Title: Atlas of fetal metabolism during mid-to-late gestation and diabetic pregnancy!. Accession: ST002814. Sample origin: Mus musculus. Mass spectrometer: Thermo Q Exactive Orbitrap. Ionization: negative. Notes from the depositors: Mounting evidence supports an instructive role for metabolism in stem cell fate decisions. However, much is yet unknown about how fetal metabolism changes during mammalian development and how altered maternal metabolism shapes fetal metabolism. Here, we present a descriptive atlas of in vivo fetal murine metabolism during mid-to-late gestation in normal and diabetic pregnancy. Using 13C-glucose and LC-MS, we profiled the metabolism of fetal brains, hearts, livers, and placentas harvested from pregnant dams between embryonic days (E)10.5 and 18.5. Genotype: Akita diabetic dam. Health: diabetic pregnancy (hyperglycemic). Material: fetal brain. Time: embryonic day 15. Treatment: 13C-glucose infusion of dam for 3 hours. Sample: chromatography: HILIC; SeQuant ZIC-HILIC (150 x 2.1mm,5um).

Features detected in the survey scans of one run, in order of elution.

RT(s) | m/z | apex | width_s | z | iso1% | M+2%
9 | 182.986 | 7.8e4 | 23 | - | - | -
16 | 182.980 | 2.5e4 | 24 | - | - | -
26 | 182.937 | 8.8e4 | 31 | - | - | -
36 | 182.955 | 7.4e4 | 61 | - | - | -
43 | 182.941 | 1.4e4 | 14 | - | - | -
57 | 167.052 | 2.4e4 | 47 | - | - | -
60 | 182.992 | 4.8e4 | 24 | - | - | -
64 | 183.027 | 2.2e4 | 21 | - | - | -
70 | 182.975 | 2.1e4 | 34 | - | - | -
74 | 166.030 | 2.6e4 | 27 | - | - | -
77 | 166.077 | 3.0e4 | 24 | - | - | -
77 | 169.121 | 1.3e4 | 24 | - | - | -
84 | 832.507 | 2.6e5 | 15 | 1 | 49 | -
84 | 806.492 | 2.5e5 | 17 | - | - | -
84 | 838.555 | 2.3e5 | 15 | - | - | -
84 | 760.512 | 2.2e5 | 14 | - | - | -
84 | 738.502 | 1.9e5 | 17 | - | - | -
84 | 808.507 | 1.7e5 | 11 | - | - | -
84 | 786.525 | 1.3e5 | 29 | - | - | -
84 | 866.502 | 8.5e4 | 12 | - | - | -
86 | 894.579 | 2.3e5 | 32 | - | - | -
86 | 722.508 | 2.2e5 | 26 | 1 | 49 | -
86 | 88.060 | 1.7e5 | 23 | - | - | -
86 | 326.145 | 1.6e5 | 14 | - | - | -
86 | 774.535 | 1.5e5 | 26 | - | - | -
86 | 416.757 | 1.2e5 | 17 | - | - | -
86 | 760.483 | 1.0e5 | 20 | - | - | -
89 | 788.506 | 2.5e5 | 26 | 1 | 56 | -
89 | 311.293 | 2.2e5 | 26 | - | - | -
89 | 353.198 | 2.2e5 | 23 | - | - | -
89 | 121.320 | 2.1e5 | 20 | - | - | -
89 | 864.533 | 2.0e5 | 34 | 1 | 61 | -
89 | 77.477 | 1.7e5 | 17 | - | - | -
89 | 335.184 | 1.6e5 | 20 | - | - | -
89 | 283.275 | 1.4e5 | 26 | - | - | -
89 | 91.175 | 1.2e5 | 14 | - | - | -
89 | 335.150 | 1.0e5 | 20 | - | - | -
89 | 223.026 | 1.0e5 | 26 | - | - | -
89 | 90.951 | 9.9e4 | 14 | - | - | -
89 | 681.291 | 9.3e4 | 23 | - | - | -
89 | 93.618 | 8.9e4 | 14 | - | - | -
89 | 796.552 | 7.8e4 | 34 | - | - | -
89 | 362.234 | 7.6e4 | 20 | - | - | -
89 | 421.223 | 7.6e4 | 17 | - | - | -
89 | 72.590 | 6.2e4 | 11 | - | - | -
92 | 255.245 | 2.5e5 | 20 | - | - | -
92 | 400.304 | 2.3e5 | 23 | - | - | -
92 | 305.246 | 1.9e5 | 17 | - | - | -
92 | 469.246 | 1.8e5 | 26 | - | - | -
92 | 293.176 | 1.7e5 | 20 | - | - | -
92 | 896.593 | 1.7e5 | 28 | 1 | 46 | -
92 | 310.309 | 1.7e5 | 29 | - | - | -
92 | 91.243 | 1.6e5 | 17 | - | - | -
92 | 255.120 | 1.4e5 | 14 | - | - | -
92 | 397.223 | 1.3e5 | 20 | - | - | -
92 | 483.271 | 1.3e5 | 28 | - | - | -
92 | 890.548 | 1.1e5 | 28 | - | - | -
92 | 225.184 | 1.0e5 | 12 | - | - | -
92 | 70.816 | 1.0e5 | 26 | - | - | -
92 | 428.204 | 8.4e4 | 20 | - | - | -
92 | 564.340 | 8.4e4 | 23 | - | - | -
92 | 455.265 | 8.3e4 | 14 | - | - | -
92 | 91.287 | 7.2e4 | 17 | - | - | -
92 | 91.063 | 5.4e4 | 14 | - | - | -
95 | 283.209 | 2.6e5 | 26 | - | - | -
95 | 271.226 | 2.0e5 | 20 | - | - | -
95 | 298.236 | 2.0e5 | 20 | - | - | -
95 | 313.076 | 2.0e5 | 23 | - | - | -
95 | 738.488 | 1.7e5 | 29 | 1 | 40 | -
95 | 283.227 | 1.7e5 | 17 | - | - | -
95 | 371.277 | 1.7e5 | 20 | - | - | -
95 | 311.221 | 1.4e5 | 18 | - | - | -
95 | 267.090 | 1.3e5 | 17 | - | - | -
95 | 895.582 | 1.3e5 | 26 | - | - | -
95 | 278.296 | 1.2e5 | 20 | - | - | -
95 | 411.239 | 1.2e5 | 29 | - | - | -
95 | 555.268 | 1.2e5 | 26 | - | - | -
95 | 346.174 | 1.2e5 | 20 | - | - | -
95 | 241.179 | 1.2e5 | 12 | - | - | -
95 | 267.231 | 1.1e5 | 28 | - | - | -
95 | 568.264 | 1.1e5 | 20 | - | - | -
95 | 240.057 | 1.1e5 | 20 | - | - | -
95 | 303.197 | 9.5e4 | 11 | - | - | -
95 | 344.278 | 7.8e4 | 23 | - | - | -
95 | 421.152 | 7.3e4 | 23 | - | - | -
98 | 412.186 | 2.3e5 | 26 | - | - | -
98 | 269.138 | 2.1e5 | 17 | - | - | -
98 | 323.268 | 2.1e5 | 23 | - | - | -
98 | 356.278 | 2.0e5 | 23 | - | - | -
98 | 463.162 | 1.6e5 | 20 | - | - | -
98 | 197.152 | 1.2e5 | 26 | - | - | -
98 | 182.935 | 1.1e5 | 94 | - | - | -
98 | 241.070 | 1.1e5 | 31 | - | - | -
98 | 522.279 | 9.9e4 | 18 | - | - | -
98 | 255.280 | 9.8e4 | 38 | - | - | -
98 | 70.316 | 9.3e4 | 20 | - | - | -
98 | 244.135 | 8.4e4 | 18 | - | - | -
98 | 763.555 | 8.2e4 | 26 | - | - | -
98 | 295.225 | 7.7e4 | 23 | - | - | -
98 | 294.278 | 7.1e4 | 26 | - | - | -
98 | 373.257 | 7.1e4 | 23 | - | - | -
98 | 87.837 | 6.1e4 | 28 | - | - | -
101 | 255.190 | 2.5e5 | 23 | - | - | -
101 | 341.241 | 2.3e5 | 23 | 1 | 34 | -
101 | 253.143 | 2.3e5 | 12 | - | - | -
101 | 283.214 | 2.0e5 | 23 | - | - | -
101 | 211.132 | 1.8e5 | 17 | - | - | -
101 | 524.295 | 1.7e5 | 26 | - | - | -
101 | 604.321 | 1.5e5 | 23 | - | - | -
101 | 373.231 | 1.5e5 | 14 | - | - | -
101 | 322.236 | 1.4e5 | 20 | - | - | -
101 | 169.121 | 1.1e5 | 20 | - | - | -
101 | 823.575 | 1.0e5 | 40 | - | - | -
101 | 599.315 | 9.6e4 | 29 | - | - | -
101 | 464.311 | 8.2e4 | 29 | - | - | -
101 | 462.296 | 7.7e4 | 29 | - | - | -
101 | 250.074 | 7.6e4 | 14 | - | - | -
101 | 201.148 | 7.1e4 | 23 | - | - | -
103 | 436.280 | 2.2e5 | 26 | - | - | -
103 | 198.184 | 2.0e5 | 17 | - | - | -
103 | 478.290 | 2.0e5 | 23 | - | - | -
103 | 306.205 | 1.8e5 | 20 | - | - | -
103 | 848.591 | 1.5e5 | 46 | - | - | -
103 | 346.213 | 1.4e5 | 20 | - | - | -
103 | 210.148 | 1.4e5 | 23 | - | - | -
103 | 339.263 | 1.2e5 | 14 | - | - | -
103 | 163.111 | 1.1e5 | 17 | - | - | -
103 | 330.262 | 9.8e4 | 20 | - | - | -
103 | 290.210 | 9.7e4 | 20 | - | - | -
103 | 348.229 | 9.1e4 | 14 | - | - | -
103 | 285.205 | 8.5e4 | 26 | - | - | -
103 | 93.618 | 6.8e4 | 23 | - | - | -
103 | 804.571 | 6.8e4 | 23 | - | - | -
103 | 139.111 | 6.5e4 | 12 | - | - | -
106 | 524.274 | 2.4e5 | 26 | 1 | 31 | -
106 | 554.305 | 2.2e5 | 20 | - | - | -
106 | 467.156 | 2.1e5 | 14 | - | - | -
106 | 409.233 | 2.0e5 | 17 | - | - | -
106 | 141.090 | 1.9e5 | 17 | - | - | -
106 | 280.141 | 1.8e5 | 34 | - | - | -
106 | 323.231 | 1.4e5 | 23 | - | - | -
106 | 580.320 | 1.4e5 | 17 | - | - | -
106 | 324.216 | 1.3e5 | 29 | - | - | -
106 | 307.210 | 1.2e5 | 17 | - | - | -
106 | 184.132 | 1.2e5 | 17 | - | - | -
106 | 255.205 | 1.1e5 | 29 | - | - | -
106 | 720.891 | 1.1e5 | 26 | 2 | 122 | -
106 | 196.132 | 1.0e5 | 20 | - | - | -
106 | 201.122 | 9.4e4 | 23 | - | - | -
106 | 619.284 | 9.3e4 | 20 | - | - | -
106 | 182.153 | 7.6e4 | 20 | - | - | -
106 | 182.117 | 7.1e4 | 20 | - | - | -
106 | 227.127 | 5.5e4 | 26 | - | - | -
109 | 242.174 | 2.5e5 | 14 | - | - | -
109 | 280.199 | 1.9e5 | 26 | - | - | -
109 | 431.132 | 1.7e5 | 17 | - | - | -
109 | 343.188 | 1.7e5 | 17 | - | - | -
109 | 528.289 | 1.6e5 | 17 | - | - | -
109 | 143.069 | 1.4e5 | 30 | - | - | -
109 | 185.116 | 1.0e5 | 29 | - | - | -
109 | 182.987 | 1.0e5 | 97 | - | - | -
109 | 257.138 | 8.6e4 | 23 | - | - | -
109 | 200.091 | 8.2e4 | 18 | - | - | -
109 | 208.132 | 7.1e4 | 20 | - | - | -
109 | 99.043 | 6.9e4 | 23 | - | - | -
112 | 130.093 | 2.0e5 | 11 | - | - | -
112 | 187.005 | 1.9e5 | 12 | - | - | -
112 | 465.141 | 1.5e5 | 14 | - | - | -
112 | 313.117 | 1.2e5 | 12 | - | - | -
112 | 345.204 | 8.5e4 | 15 | - | - | -
112 | 224.127 | 7.2e4 | 20 | - | - | -
112 | 213.111 | 6.9e4 | 20 | - | - | -
112 | 415.137 | 6.6e4 | 20 | - | - | -
112 | 137.938 | 4.0e4 | 274 | - | - | -
115 | 352.150 | 2.5e5 | 9 | - | - | -
115 | 226.143 | 1.9e5 | 15 | - | - | -
115 | 171.100 | 1.8e5 | 26 | - | - | -
115 | 187.132 | 1.4e5 | 20 | - | - | -
115 | 201.111 | 1.3e5 | 15 | - | - | -
115 | 156.101 | 1.0e5 | 29 | - | - | -
115 | 344.241 | 9.2e4 | 18 | - | - | -
115 | 253.070 | 8.8e4 | 15 | - | - | -
115 | 917.470 | 5.3e4 | 17 | - | - | -
118 | 164.976 | 2.2e5 | 12 | - | - | -
118 | 183.101 | 1.9e5 | 12 | - | - | -
118 | 157.085 | 1.9e5 | 15 | - | - | -
118 | 189.111 | 1.7e5 | 15 | - | - | -
118 | 173.116 | 1.7e5 | 18 | - | - | -
118 | 213.159 | 1.7e5 | 9 | - | - | -
118 | 214.143 | 1.5e5 | 9 | - | - | -
118 | 207.010 | 1.4e5 | 9 | - | - | -
118 | 238.126 | 1.3e5 | 99 | - | - | -
118 | 199.096 | 1.2e5 | 17 | - | - | -
118 | 127.074 | 1.1e5 | 17 | - | - | -
118 | 378.238 | 1.0e5 | 9 | - | - | -
118 | 903.456 | 9.2e4 | 15 | 2 | 74 | -
118 | 169.085 | 9.0e4 | 23 | - | - | -
118 | 187.095 | 9.0e4 | 23 | - | - | -
118 | 182.954 | 8.1e4 | 33 | - | - | -
118 | 185.080 | 7.8e4 | 55 | - | - | -
118 | 175.095 | 7.2e4 | 12 | - | - | -
118 | 218.047 | 6.2e4 | 12 | - | - | -
118 | 227.091 | 6.2e4 | 21 | - | - | -
118 | 205.106 | 5.6e4 | 18 | - | - | -
118 | 213.075 | 4.4e4 | 33 | - | - | -
118 | 849.597 | 3.9e4 | 34 | - | - | -
121 | 242.138 | 1.9e5 | 9 | - | - | -
121 | 173.080 | 1.5e5 | 12 | - | - | -
121 | 159.064 | 1.5e5 | 15 | - | - | -
121 | 685.429 | 1.2e5 | 12 | - | - | -
121 | 226.106 | 1.2e5 | 12 | - | - | -
121 | 233.101 | 1.1e5 | 9 | - | - | -
121 | 241.142 | 1.1e5 | 26 | - | - | -
121 | 152.070 | 9.9e4 | 15 | - | - | -
121 | 184.096 | 9.5e4 | 12 | - | - | -
121 | 227.138 | 9.1e4 | 21 | - | - | -
121 | 293.115 | 7.1e4 | 15 | - | - | -
121 | 201.075 | 5.1e4 | 59 | - | - | -
121 | 170.080 | 5.1e4 | 53 | - | - | -
121 | 244.117 | 4.5e4 | 39 | - | - | -
124 | 145.048 | 1.3e5 | 50 | - | - | -
124 | 184.059 | 8.9e4 | 75 | - | - | -
124 | 140.070 | 8.8e4 | 73 | - | - | -
124 | 157.048 | 6.5e4 | 366 | - | - | -
127 | 182.953 | 6.9e4 | 22 | - | - | -
127 | 156.064 | 5.2e4 | 31 | - | - | -
127 | 310.127 | 4.1e4 | 28 | - | - | -
127 | 165.066 | 4.1e4 | 38 | - | - | -
127 | 191.101 | 3.9e4 | 25 | - | - | -
130 | 194.047 | 1.5e5 | 25 | - | - | -
130 | 242.005 | 1.0e5 | 19 | - | - | -
130 | 206.020 | 8.6e4 | 22 | - | - | -
130 | 182.970 | 7.6e4 | 94 | - | - | -
130 | 178.049 | 7.5e4 | 28 | - | - | -
130 | 139.005 | 4.6e4 | 88 | - | - | -
130 | 126.000 | 3.5e4 | 38 | - | - | -
130 | 349.114 | 3.4e4 | 16 | - | - | -
133 | 91.020 | 2.1e5 | 31 | - | - | -
133 | 665.296 | 1.0e5 | 16 | 1 | 48 | -
133 | 214.986 | 7.6e4 | 19 | - | - | -
133 | 182.969 | 4.9e4 | 44 | - | - | -
133 | 102.062 | 4.5e4 | 84 | - | - | -
133 | 103.074 | 3.2e4 | 22 | - | - | -
133 | 189.075 | 2.5e4 | 69 | - | - | -
133 | 280.093 | 2.4e4 | 41 | - | - | -
133 | 171.112 | 2.2e4 | 28 | - | - | -
133 | 78.957 | 2.2e4 | 19 | - | - | -
133 | 229.143 | 2.0e4 | 63 | - | - | -
136 | 237.089 | 1.0e5 | 78 | - | - | -
136 | 149.026 | 5.0e4 | 32 | - | - | -
136 | 206.137 | 3.8e4 | 35 | - | - | -
136 | 240.141 | 2.0e4 | 181 | - | - | -
139 | 296.080 | 1.4e5 | 38 | 1 | 14 | -
139 | 121.031 | 1.1e5 | 38 | - | - | -
139 | 188.033 | 3.5e4 | 38 | - | - | -
139 | 231.133 | 2.9e4 | 50 | - | - | -
139 | 275.101 | 2.8e4 | 38 | - | - | -
139 | 80.010 | 2.1e4 | 99 | - | - | -
139 | 252.035 | 1.9e4 | 16 | - | - | -
142 | 77.038 | 6.9e4 | 28 | - | - | -
142 | 361.043 | 4.1e4 | 50 | - | - | -
142 | 269.138 | 1.8e4 | 19 | - | - | -
146 | 121.043 | 1.9e5 | 28 | - | - | -
146 | 188.984 | 8.0e4 | 16 | - | - | -
146 | 121.018 | 6.2e4 | 32 | - | - | -
146 | 127.049 | 3.2e4 | 35 | - | - | -
146 | 727.367 | 2.1e4 | 29 | - | - | -
149 | 232.117 | 1.2e5 | 54 | - | - | -
149 | 120.992 | 9.5e4 | 25 | - | - | -
149 | 121.063 | 9.5e4 | 22 | - | - | -
149 | 134.863 | 2.9e4 | 25 | - | - | -
149 | 183.064 | 2.8e4 | 32 | - | - | -
149 | 154.996 | 2.6e4 | 13 | - | - | -
149 | 126.054 | 2.3e4 | 73 | - | - | -
149 | 152.033 | 1.9e4 | 95 | - | - | -
149 | 111.043 | 1.5e4 | 22 | - | - | -
152 | 241.081 | 2.3e5 | 32 | - | - | -
152 | 130.929 | 1.2e5 | 29 | - | - | -
152 | 123.900 | 9.8e4 | 35 | - | - | -
152 | 114.934 | 9.0e4 | 22 | - | - | -
152 | 277.058 | 6.5e4 | 29 | - | - | -
152 | 121.009 | 5.9e4 | 22 | - | - | -
152 | 411.185 | 4.4e4 | 25 | 1 | 34 | -
152 | 116.932 | 4.3e4 | 25 | - | - | -
152 | 132.866 | 4.3e4 | 32 | - | - | -
152 | 93.033 | 3.7e4 | 120 | - | - | -
152 | 279.055 | 2.3e4 | 22 | - | - | -
155 | 121.039 | 2.0e5 | 28 | - | - | -
155 | 242.981 | 1.3e5 | 44 | - | - | -
155 | 182.953 | 7.6e4 | 47 | - | - | -
155 | 105.934 | 6.3e4 | 28 | - | - | -
155 | 132.927 | 5.6e4 | 28 | - | - | -
155 | 125.898 | 3.4e4 | 25 | - | - | -
155 | 114.956 | 1.8e4 | 98 | - | - | -
158 | 121.014 | 1.6e5 | 22 | - | - | -
158 | 182.937 | 7.2e4 | 13 | - | - | -
158 | 121.035 | 6.5e4 | 28 | - | - | -
158 | 304.076 | 6.3e4 | 32 | - | - | -
158 | 172.059 | 3.9e4 | 57 | - | - | -
158 | 99.007 | 3.5e4 | 66 | - | - | -
158 | 182.928 | 3.3e4 | 83 | - | - | -
158 | 197.021 | 2.2e4 | 28 | - | - | -
158 | 161.080 | 2.1e4 | 60 | - | - | -
158 | 166.046 | 1.9e4 | 29 | - | - | -
158 | 260.127 | 1.8e4 | 134 | - | - | -
161 | 151.049 | 1.5e5 | 25 | - | - | -
161 | 174.075 | 4.3e4 | 76 | - | - | -
161 | 147.064 | 3.4e4 | 105 | - | - | -
161 | 140.976 | 2.6e4 | 99 | - | - | -
161 | 166.955 | 2.6e4 | 79 | - | - | -
161 | 242.084 | 2.6e4 | 25 | - | - | -
161 | 238.073 | 2.3e4 | 38 | - | - | -
161 | 204.911 | 1.8e4 | 79 | - | - | -
161 | 228.930 | 1.4e4 | 19 | - | - | -
164 | 206.045 | 1.3e5 | 165 | - | - | -
164 | 250.035 | 1.0e5 | 162 | - | - | -
164 | 180.032 | 3.9e4 | 32 | - | - | -
164 | 290.027 | 3.2e4 | 69 | - | - | -
164 | 211.035 | 2.9e4 | 32 | - | - | -
164 | 421.165 | 1.7e4 | 124 | - | - | -
164 | 138.939 | 1.5e4 | 79 | - | - | -
164 | 212.021 | 1.5e4 | 19 | - | - | -
164 | 266.009 | 1.4e4 | 54 | - | - | -
168 | 177.021 | 1.3e5 | 32 | - | - | -
168 | 122.965 | 6.7e4 | 143 | - | - | -
168 | 188.937 | 3.5e4 | 69 | - | - | -
168 | 187.107 | 3.2e4 | 66 | - | - | -
168 | 210.078 | 2.6e4 | 260 | - | - | -
168 | 355.095 | 2.3e4 | 79 | - | - | -
168 | 312.009 | 2.2e4 | 60 | - | - | -
168 | 262.143 | 1.5e4 | 35 | - | - | -
168 | 209.088 | 1.5e4 | 22 | - | - | -
168 | 882.522 | 1.5e4 | 22 | - | - | -
171 | 228.049 | 7.5e4 | 35 | - | - | -
171 | 113.034 | 6.6e4 | 28 | - | - | -
171 | 138.054 | 4.3e4 | 44 | - | - | -
171 | 151.005 | 4.1e4 | 28 | - | - | -
171 | 182.947 | 3.0e4 | 35 | - | - | -
171 | 137.033 | 2.4e4 | 63 | - | - | -
171 | 210.042 | 2.1e4 | 38 | - | - | -
171 | 145.023 | 2.0e4 | 38 | - | - | -
171 | 154.945 | 1.5e4 | 60 | - | - | -
171 | 175.059 | 1.4e4 | 44 | - | - | -
174 | 121.014 | 7.1e4 | 16 | - | - | -
174 | 217.117 | 6.9e4 | 44 | - | - | -
174 | 182.978 | 3.4e4 | 73 | - | - | -
174 | 282.096 | 2.1e4 | 19 | - | - | -
174 | 277.117 | 1.8e4 | 25 | - | - | -
174 | 343.061 | 1.7e4 | 47 | - | - | -
174 | 136.013 | 1.6e4 | 32 | - | - | -
174 | 836.534 | 1.4e4 | 19 | - | - | -
174 | 230.138 | 1.4e4 | 41 | - | - | -
174 | 773.528 | 1.2e4 | 13 | - | - | -
177 | 133.990 | 2.0e5 | 28 | - | - | -
177 | 248.112 | 6.9e4 | 50 | - | - | -
177 | 184.966 | 5.3e4 | 41 | - | - | -
177 | 243.133 | 4.8e4 | 108 | - | - | -
177 | 119.069 | 2.5e4 | 25 | - | - | -
177 | 284.087 | 1.6e4 | 38 | - | - | -
177 | 192.031 | 1.5e4 | 22 | - | - | -
177 | 864.532 | 1.4e4 | 19 | - | - | -
180 | 223.074 | 6.2e4 | 41 | - | - | -
180 | 263.042 | 4.1e4 | 22 | - | - | -
180 | 136.997 | 3.4e4 | 19 | - | - | -
180 | 460.190 | 3.2e4 | 19 | - | - | -
180 | 397.170 | 2.8e4 | 25 | - | - | -
180 | 184.988 | 2.8e4 | 63 | - | - | -
180 | 166.077 | 2.5e4 | 47 | - | - | -
180 | 445.075 | 2.4e4 | 19 | - | - | -
180 | 197.961 | 2.3e4 | 25 | - | - | -
180 | 166.021 | 2.1e4 | 82 | - | - | -
180 | 201.086 | 1.9e4 | 41 | - | - | -
180 | 164.984 | 1.8e4 | 13 | - | - | -
180 | 224.066 | 1.6e4 | 35 | - | - | -
180 | 151.014 | 1.3e4 | 22 | - | - | -
184 | 227.065 | 1.7e5 | 31 | 1 | 12 | -
184 | 704.388 | 5.6e4 | 25 | 1 | 44 | -
184 | 290.061 | 5.0e4 | 31 | - | - | -
184 | 138.017 | 4.9e4 | 104 | - | - | -
184 | 255.087 | 4.7e4 | 44 | - | - | -
184 | 222.075 | 2.6e4 | 47 | - | - | -
184 | 182.943 | 1.9e4 | 73 | - | - | -
184 | 281.087 | 1.8e4 | 31 | - | - | -
184 | 314.133 | 1.5e4 | 41 | - | - | -
184 | 249.047 | 1.5e4 | 22 | - | - | -
187 | 446.174 | 1.6e5 | 28 | 1 | 25 | -
187 | 254.078 | 7.7e4 | 31 | - | - | -
187 | 252.085 | 6.0e4 | 41 | - | - | -
187 | 436.111 | 5.7e4 | 31 | - | - | -
187 | 309.110 | 3.5e4 | 47 | - | - | -
187 | 215.102 | 3.3e4 | 47 | - | - | -
187 | 438.108 | 2.3e4 | 25 | - | - | -
187 | 218.122 | 1.5e4 | 22 | - | - | -
190 | 163.069 | 7.9e4 | 41 | - | - | -
190 | 456.232 | 4.5e4 | 38 | - | - | -
190 | 184.950 | 2.9e4 | 81 | - | - | -
190 | 256.075 | 2.4e4 | 31 | - | - | -
190 | 111.006 | 2.4e4 | 66 | - | - | -
190 | 218.080 | 2.3e4 | 16 | - | - | -
190 | 310.113 | 2.0e4 | 38 | - | - | -
